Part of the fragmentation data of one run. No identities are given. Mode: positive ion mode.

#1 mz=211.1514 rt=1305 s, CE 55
76.497 91
80.097 83
90.313 100
130.519 87
130.670 91
138.151 96
189.595 86

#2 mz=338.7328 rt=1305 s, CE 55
51.397 79
53.785 98
100.199 100
101.542 98
269.309 98

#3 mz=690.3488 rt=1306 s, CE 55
73.911 77
95.077 86
124.154 84
135.848 91
203.187 80
247.171 87
430.985 77
439.431 81
642.715 89
650.502 100
666.671 100

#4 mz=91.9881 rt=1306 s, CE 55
55.806 98
58.463 96
59.128 98
59.460 100
61.064 97
61.213 94

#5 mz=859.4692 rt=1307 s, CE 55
73.303 87
73.630 84
83.030 79
96.428 95
140.438 94
271.541 92
387.104 89
727.416 100

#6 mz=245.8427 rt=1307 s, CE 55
59.740 82
79.480 89
84.643 85
93.525 93
105.741 93
113.858 88
115.238 92
191.654 96
207.414 100

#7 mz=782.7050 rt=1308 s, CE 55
91.987 88
272.767 99
366.984 94
370.942 100
396.843 82

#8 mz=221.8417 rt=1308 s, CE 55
59.085 69
75.976 75
123.066 100
197.989 79

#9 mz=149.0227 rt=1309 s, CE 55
50.918 91
60.400 88
61.362 100
68.036 92
68.560 99

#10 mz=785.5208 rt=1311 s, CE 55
243.238 77
515.197 100
549.013 86
706.528 89

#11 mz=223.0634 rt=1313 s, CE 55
56.808 83
88.924 92
116.827 84
131.250 94
139.113 100

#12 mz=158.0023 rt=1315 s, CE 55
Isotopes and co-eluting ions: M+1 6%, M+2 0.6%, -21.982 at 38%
55.935 57
60.987 2
71.930 5
72.938 29
73.946 2
78.998 31
88.969 3
89.940 6
90.948 11
97.008 100
106.992 25
107.951 6
113.964 2
120.024 3
125.003 56
125.961 5
128.951 15
135.945 4
146.961 7
153.955 4

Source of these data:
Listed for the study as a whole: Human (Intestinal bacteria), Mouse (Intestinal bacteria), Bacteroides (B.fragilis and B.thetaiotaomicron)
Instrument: Thermo Q-Exactive HF
Sample: method: Fmoc-derivatization-LC-HRMS; time: 24 h; treatment: 13C-labelled inulin tracer; material: culture medium supernatant
Title: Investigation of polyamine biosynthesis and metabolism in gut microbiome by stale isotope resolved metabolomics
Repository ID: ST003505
